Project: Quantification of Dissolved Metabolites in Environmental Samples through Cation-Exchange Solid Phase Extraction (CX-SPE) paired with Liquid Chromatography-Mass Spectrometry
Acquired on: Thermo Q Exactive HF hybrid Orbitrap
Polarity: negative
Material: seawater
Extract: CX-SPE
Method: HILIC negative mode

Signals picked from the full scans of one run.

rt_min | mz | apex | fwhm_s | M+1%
7.81 | 184.086 | 4.0e4 | 10 | -
7.83 | 146.045 | 3.9e4 | 9 | -
7.86 | 61.017 | 1.3e5 | 6 | -
7.86 | 167.997 | 3.9e4 | 10 | -
7.88 | 207.050 | 5.2e4 | 110 | -
7.89 | 61.027 | 5.3e4 | 12 | -
7.91 | 102.019 | 7.7e4 | 15 | -
7.91 | 226.010 | 3.8e4 | 48 | -
7.93 | 268.902 | 4.0e4 | 41 | -
7.96 | 98.955 | 3.8e4 | 11 | -
7.97 | 104.024 | 4.3e4 | 10 | -
8.00 | 114.935 | 2.1e5 | 4 | -
8.04 | 115.076 | 1.4e5 | 28 | -
8.04 | 61.004 | 5.7e4 | 10 | -
8.04 | 471.944 | 5.2e4 | 8 | -
8.05 | 98.035 | 5.9e4 | 11 | -
8.05 | 212.133 | 5.4e4 | 13 | -
8.05 | 107.037 | 4.5e4 | 13 | -
8.07 | 118.050 | 5.2e4 | 26 | -
8.07 | 142.040 | 4.4e4 | 12 | -
8.07 | 92.033 | 4.3e4 | 23 | -
8.07 | 151.062 | 4.1e4 | 12 | -
8.08 | 256.087 | 2.8e5 | 136 | 12
8.08 | 114.935 | 2.1e5 | 4 | -
8.08 | 250.037 | 2.0e5 | 308 | -
8.08 | 61.017 | 1.3e5 | 5 | -
8.08 | 288.059 | 6.7e4 | 33 | -
8.10 | 122.967 | 2.0e5 | 129 | -
8.10 | 167.053 | 1.5e5 | 27 | -
8.10 | 125.899 | 6.6e4 | 6 | -
8.10 | 155.046 | 6.1e4 | 17 | -
8.10 | 157.012 | 5.5e4 | 27 | -
8.10 | 227.320 | 5.1e4 | 27 | -
8.11 | 214.082 | 1.5e5 | 8 | -
8.11 | 212.017 | 4.8e4 | 32 | -
8.13 | 259.937 | 4.2e4 | 34 | -
8.14 | 114.935 | 1.9e5 | 5 | -
8.14 | 212.132 | 6.2e4 | 34 | -
8.14 | 84.027 | 5.2e4 | 10 | -
8.14 | 237.090 | 4.0e4 | 15 | -
8.14 | 95.984 | 3.9e4 | 12 | -
8.16 | 137.035 | 2.9e5 | 11 | -
8.16 | 93.045 | 1.6e5 | 13 | -
8.16 | 100.052 | 4.6e4 | 9 | -
8.16 | 93.017 | 3.8e4 | 71 | -
8.18 | 201.113 | 9.2e4 | 37 | -
8.18 | 87.019 | 4.2e4 | 48 | -
8.18 | 98.966 | 3.7e4 | 39 | -
8.19 | 94.996 | 5.7e4 | 59 | -
8.21 | 183.054 | 1.1e5 | 18 | -
8.21 | 182.057 | 4.3e4 | 23 | -
8.22 | 114.935 | 2.1e5 | 28 | -
8.22 | 166.093 | 4.6e4 | 45 | -
8.24 | 188.094 | 5.2e4 | 9 | -
8.26 | 135.067 | 1.1e5 | 18 | -
8.26 | 89.014 | 1.1e5 | 4 | -
8.26 | 119.061 | 9.4e4 | 4 | -
8.26 | 158.072 | 7.5e4 | 12 | -
8.26 | 204.089 | 6.2e4 | 23 | -
8.26 | 174.067 | 6.0e4 | 24 | -
8.26 | 303.887 | 5.9e4 | 9 | -
8.26 | 230.105 | 4.8e4 | 10 | -
8.26 | 148.062 | 4.6e4 | 30 | -
8.26 | 218.105 | 4.5e4 | 13 | -
8.26 | 94.040 | 4.3e4 | 18 | -
8.26 | 211.074 | 4.1e4 | 12 | -
8.27 | 332.860 | 1.6e5 | 10 | -
8.27 | 163.896 | 5.7e4 | 10 | -
8.29 | 252.885 | 3.3e5 | 10 | -
8.29 | 290.007 | 7.7e4 | 8 | -
8.29 | 61.998 | 7.5e4 | 8 | -
8.29 | 292.005 | 7.5e4 | 11 | -
8.29 | 165.894 | 5.8e4 | 12 | -
8.29 | 182.825 | 5.3e4 | 6 | -
8.29 | 253.884 | 4.3e4 | 9 | -
8.30 | 330.862 | 1.3e5 | 10 | -
8.30 | 237.090 | 4.7e4 | 15 | -
8.30 | 242.105 | 3.9e4 | 46 | -
8.32 | 301.890 | 6.2e4 | 11 | -
8.32 | 146.055 | 5.3e4 | 25 | -
8.32 | 94.004 | 4.3e4 | 18 | -
8.32 | 222.765 | 4.1e4 | 7 | -
8.33 | 107.043 | 2.8e5 | 20 | -
8.33 | 122.035 | 2.5e5 | 11 | -
8.33 | 66.009 | 2.4e5 | 9 | -
8.33 | 107.024 | 2.4e5 | 17 | -
8.33 | 124.051 | 2.1e5 | 25 | -
8.33 | 175.062 | 2.0e5 | 13 | -
8.33 | 65.997 | 2.0e5 | 6 | -
8.33 | 90.009 | 1.9e5 | 4 | -
8.33 | 108.019 | 1.9e5 | 4 | -
8.33 | 198.079 | 1.8e5 | 13 | -
8.33 | 138.067 | 1.8e5 | 23 | -
8.33 | 149.046 | 1.8e5 | 4 | -
8.33 | 162.067 | 1.8e5 | 9 | -
8.33 | 144.056 | 1.7e5 | 13 | -
8.33 | 96.056 | 1.7e5 | 12 | -
8.33 | 93.008 | 1.7e5 | 8 | -
8.33 | 172.062 | 1.5e5 | 8 | -
8.33 | 146.072 | 1.5e5 | 13 | -
8.33 | 116.025 | 1.3e5 | 8 | -
8.33 | 108.056 | 1.3e5 | 24 | -
8.33 | 69.008 | 1.1e5 | 4 | -
8.33 | 134.072 | 1.1e5 | 11 | -
8.33 | 216.089 | 1.1e5 | 5 | -
8.33 | 225.090 | 1.0e5 | 10 | -
8.33 | 160.051 | 1.0e5 | 13 | -
8.33 | 152.046 | 9.3e4 | 8 | -
8.33 | 185.083 | 8.5e4 | 11 | -
8.33 | 210.079 | 8.3e4 | 10 | -
8.33 | 160.062 | 7.6e4 | 25 | -
8.33 | 158.047 | 7.2e4 | 9 | -
8.33 | 139.051 | 6.2e4 | 15 | -
8.33 | 76.987 | 6.1e4 | 10 | -
8.33 | 135.030 | 5.7e4 | 19 | -
8.33 | 178.815 | 5.4e4 | 13 | -
8.33 | 94.962 | 5.4e4 | 58 | -
8.33 | 142.040 | 4.9e4 | 29 | -
8.33 | 123.067 | 4.9e4 | 15 | -
8.33 | 172.071 | 4.8e4 | 10 | -
8.33 | 199.074 | 4.6e4 | 8 | -
8.33 | 137.046 | 4.5e4 | 15 | -
8.33 | 97.003 | 4.4e4 | 5 | -
8.33 | 162.030 | 4.3e4 | 71 | -
8.33 | 155.036 | 4.1e4 | 12 | -
8.33 | 151.051 | 3.8e4 | 18 | -
8.37 | 167.053 | 1.5e5 | 9 | -
8.37 | 157.086 | 3.8e4 | 58 | -
8.38 | 161.083 | 9.4e4 | 14 | -
8.38 | 108.045 | 4.2e4 | 44 | -
8.40 | 162.078 | 9.5e4 | 9 | -
8.40 | 174.078 | 7.9e4 | 12 | -
8.40 | 259.937 | 5.1e4 | 7 | -
8.40 | 176.083 | 4.9e4 | 16 | -
8.40 | 125.899 | 4.9e4 | 8 | -
8.40 | 117.045 | 4.8e4 | 27 | -
8.43 | 116.071 | 1.2e5 | 11 | -
8.46 | 234.042 | 4.2e4 | 68 | -
8.46 | 119.946 | 3.8e4 | 23 | -
8.51 | 124.121 | 3.0e5 | 7 | -
8.51 | 537.214 | 4.3e4 | 14 | -
8.51 | 287.912 | 3.8e4 | 41 | -
8.54 | 167.053 | 1.2e5 | 8 | -
8.54 | 136.958 | 5.1e4 | 14 | -
8.56 | 243.088 | 5.4e4 | 16 | -
8.56 | 61.010 | 4.4e4 | 19 | -
8.57 | 152.002 | 2.8e5 | 10 | -
8.57 | 82.960 | 3.9e4 | 4 | -
8.59 | 61.018 | 5.2e4 | 8 | -
8.62 | 125.899 | 6.0e4 | 33 | -
8.64 | 167.053 | 1.4e5 | 5 | -
8.64 | 136.958 | 8.2e4 | 8 | -
8.65 | 94.004 | 4.8e4 | 12 | -
8.65 | 178.054 | 4.3e4 | 61 | -
8.65 | 176.057 | 4.0e4 | 29 | -
8.67 | 95.984 | 4.7e4 | 11 | -
8.67 | 217.108 | 3.9e4 | 22 | -
8.68 | 150.042 | 5.7e4 | 12 | -
8.68 | 136.013 | 3.8e4 | 8 | -
8.70 | 116.034 | 1.4e5 | 13 | -
8.70 | 118.050 | 6.6e4 | 23 | -
8.70 | 183.992 | 6.6e4 | 7 | -
8.70 | 76.987 | 5.0e4 | 9 | -
8.71 | 167.053 | 1.3e5 | 6 | -
8.71 | 227.319 | 4.9e4 | 31 | -
8.71 | 211.074 | 3.7e4 | 14 | -
8.75 | 153.039 | 3.1e5 | 11 | -
8.76 | 105.018 | 1.2e5 | 11 | -
8.78 | 166.014 | 4.8e4 | 82 | -
8.79 | 111.019 | 2.1e5 | 13 | -
8.79 | 114.935 | 1.9e5 | 53 | -
8.79 | 115.050 | 4.9e4 | 12 | -
8.79 | 366.036 | 4.2e4 | 36 | -
8.79 | 242.104 | 4.1e4 | 17 | -
8.81 | 102.055 | 1.2e5 | 265 | -
8.81 | 227.323 | 5.0e4 | 20 | -
8.82 | 389.930 | 8.1e4 | 9 | -
8.82 | 61.010 | 5.0e4 | 17 | -
8.84 | 159.968 | 1.8e5 | 8 | -
8.84 | 222.965 | 9.5e4 | 13 | -
8.84 | 327.031 | 4.7e4 | 8 | -
8.84 | 199.961 | 4.6e4 | 8 | -
8.85 | 349.075 | 1.2e5 | 7 | -
8.85 | 311.953 | 1.2e5 | 7 | -
8.85 | 61.036 | 6.6e4 | 25 | -
8.85 | 138.984 | 5.6e4 | 11 | -
8.85 | 237.090 | 4.7e4 | 56 | -
8.85 | 298.963 | 4.6e4 | 6 | -
8.85 | 94.040 | 4.5e4 | 20 | -
8.87 | 61.027 | 7.3e4 | 66 | -
8.87 | 349.013 | 4.6e4 | 7 | -
8.87 | 207.050 | 4.4e4 | 27 | -
8.89 | 132.029 | 1.2e5 | 25 | -
8.89 | 94.996 | 5.8e4 | 54 | -
8.92 | 78.973 | 5.3e4 | 44 | -
8.93 | 188.057 | 5.7e4 | 25 | -
8.93 | 224.093 | 5.3e4 | 22 | -
8.93 | 61.005 | 5.1e4 | 16 | -
8.93 | 148.062 | 4.5e4 | 21 | -
8.95 | 113.060 | 7.2e4 | 22 | -
